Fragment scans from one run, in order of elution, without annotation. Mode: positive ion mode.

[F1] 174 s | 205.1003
55.936 / 0.02 | 105.937 / 0.01 | 115.056 / 0.02 | 117.060 / 0.01 | 117.072 / 0.02 |
118.067 / 0.35 | 121.030 / 0.01 | 128.954 / 0.02 | 130.067 / 0.03 | 132.083 / 0.10 |
142.068 / 0.04 | 143.075 / 0.04 | 144.083 / 0.18 | 146.063 / 0.93 | 149.026 / 0.06 |
159.095 / 0.10 | 160.079 / 0.01 | 163.943 / 0.03 | 170.063 / 0.07 | 181.954 / 0.02 |
188.074 / 1.00 | 205.101 / 0.02

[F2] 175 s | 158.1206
55.936 / 1.00 | 56.051 / 0.25 | 69.071 / 0.09 | 70.066 / 0.07 | 72.938 / 0.46 |
86.098 / 0.20 | 88.970 / 0.18 | 89.941 / 0.17 | 90.949 / 0.23 | 102.057 / 0.14 |
106.994 / 0.13 | 107.952 / 0.15 | 112.114 / 0.49 | 114.973 / 0.13 | 125.005 / 0.14 |
125.963 / 0.09 | 128.953 / 0.95 | 130.067 / 0.11 | 135.948 / 0.44 | 146.964 / 0.30 |
153.959 / 0.19 | 158.120 / 0.06

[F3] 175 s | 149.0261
65.040 / 0.15 | 71.931 / 0.29 | 79.056 / 0.08 | 88.984 / 0.06 | 89.941 / 0.64 |
103.056 / 0.10 | 107.952 / 0.26 | 121.031 / 0.33 | 121.041 / 0.09 | 121.067 / 0.08 |
125.963 / 0.13 | 130.969 / 0.35 | 149.026 / 1.00

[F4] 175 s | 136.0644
55.936 / 0.02 | 72.938 / 0.01 | 91.056 / 0.33 | 94.030 / 0.01 | 94.042 / 0.01 |
94.067 / 0.01 | 118.067 / 0.12 | 119.037 / 0.06 | 119.051 / 0.02 | 136.064 / 1.00

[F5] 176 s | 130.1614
57.071 / 0.05 | 67.055 / 0.01 | 71.930 / 0.01 | 74.025 / 0.10 | 74.097 / 0.07 |
78.000 / 0.02 | 84.046 / 0.05 | 84.082 / 0.03 | 85.066 / 0.01 | 86.098 / 0.02 |
87.005 / 0.06 | 88.113 / 0.56 | 89.941 / 0.01 | 102.093 / 0.01 | 107.952 / 0.01 |
112.077 / 0.01 | 113.965 / 0.02 | 130.161 / 1.00

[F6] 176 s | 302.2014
62.061 / 0.08 | 67.055 / 0.02 | 67.914 / 0.01 | 72.082 / 0.02 | 81.071 / 0.17 |
84.082 / 0.11 | 85.066 / 0.01 | 95.087 / 0.03 | 101.025 / 0.02 | 102.093 / 1.00 |
123.119 / 0.23 | 128.109 / 0.02 | 148.880 / 0.01 | 184.171 / 0.02 | 206.217 / 0.02 |
300.133 / 0.02 | 302.200 / 0.56

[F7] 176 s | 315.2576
53.040 / 0.04 | 55.055 / 0.11 | 57.071 / 0.07 | 67.055 / 0.13 | 69.071 / 0.30 |
79.055 / 0.14 | 81.071 / 0.33 | 86.098 / 0.05 | 93.071 / 0.29 | 95.087 / 0.17 |
97.067 / 0.08 | 97.103 / 0.14 | 111.118 / 0.09 | 121.103 / 0.57 | 139.114 / 0.65 |
149.098 / 0.06 | 167.111 / 0.06 | 185.120 / 0.10 | 203.131 / 1.00 | 259.194 / 0.46 |
311.205 / 0.06

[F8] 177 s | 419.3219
57.071 / 0.52 | 71.087 / 1.00 | 85.103 / 0.61 | 86.098 / 0.03 | 121.031 / 0.04 |
127.150 / 0.08 | 149.026 / 0.94 | 163.849 / 0.03 | 232.093 / 0.03 | 272.696 / 0.04 |
295.000 / 0.03

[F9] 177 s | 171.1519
55.055 / 0.25 | 69.071 / 0.06 | 71.931 / 0.04 | 72.045 / 1.00 | 81.071 / 0.03 |
83.087 / 0.29 | 89.072 / 0.86 | 89.941 / 0.16 | 107.952 / 0.07 | 109.066 / 0.03 |
121.867 / 0.03 | 125.099 / 0.04 | 130.969 / 0.17 | 148.979 / 0.17 | 171.152 / 0.92

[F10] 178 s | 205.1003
55.936 / 0.06 | 57.071 / 0.03 | 91.056 / 0.02 | 105.936 / 0.04 | 115.056 / 0.02 |
117.072 / 0.03 | 118.067 / 0.33 | 128.953 / 0.07 | 130.067 / 0.03 | 132.083 / 0.11 |
142.067 / 0.04 | 143.075 / 0.04 | 144.083 / 0.17 | 146.062 / 0.99 | 146.964 / 0.02 |
149.026 / 0.17 | 159.094 / 0.09 | 163.943 / 0.09 | 170.063 / 0.07 | 181.953 / 0.05 |
188.074 / 1.00 | 205.101 / 0.02

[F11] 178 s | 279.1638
57.071 / 0.06 | 67.056 / 0.02 | 70.066 / 0.01 | 81.071 / 0.02 | 85.044 / 0.01 |
91.055 / 0.02 | 95.087 / 0.01 | 116.073 / 0.04 | 121.030 / 0.05 | 124.089 / 0.03 |
136.078 / 0.04 | 149.026 / 1.00 | 156.015 / 0.01 | 173.054 / 0.03 | 201.050 / 0.15 |
204.046 / 0.02 | 205.090 / 0.01 | 219.060 / 0.21

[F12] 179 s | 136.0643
53.940 / 0.01 | 72.938 / 0.01 | 76.934 / 0.01 | 88.115 / 0.01 | 91.055 / 0.27 |
118.067 / 0.12 | 119.037 / 0.05 | 119.051 / 0.02 | 136.064 / 1.00

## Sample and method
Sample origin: Mus musculus
Mass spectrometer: Q Exactive
Study: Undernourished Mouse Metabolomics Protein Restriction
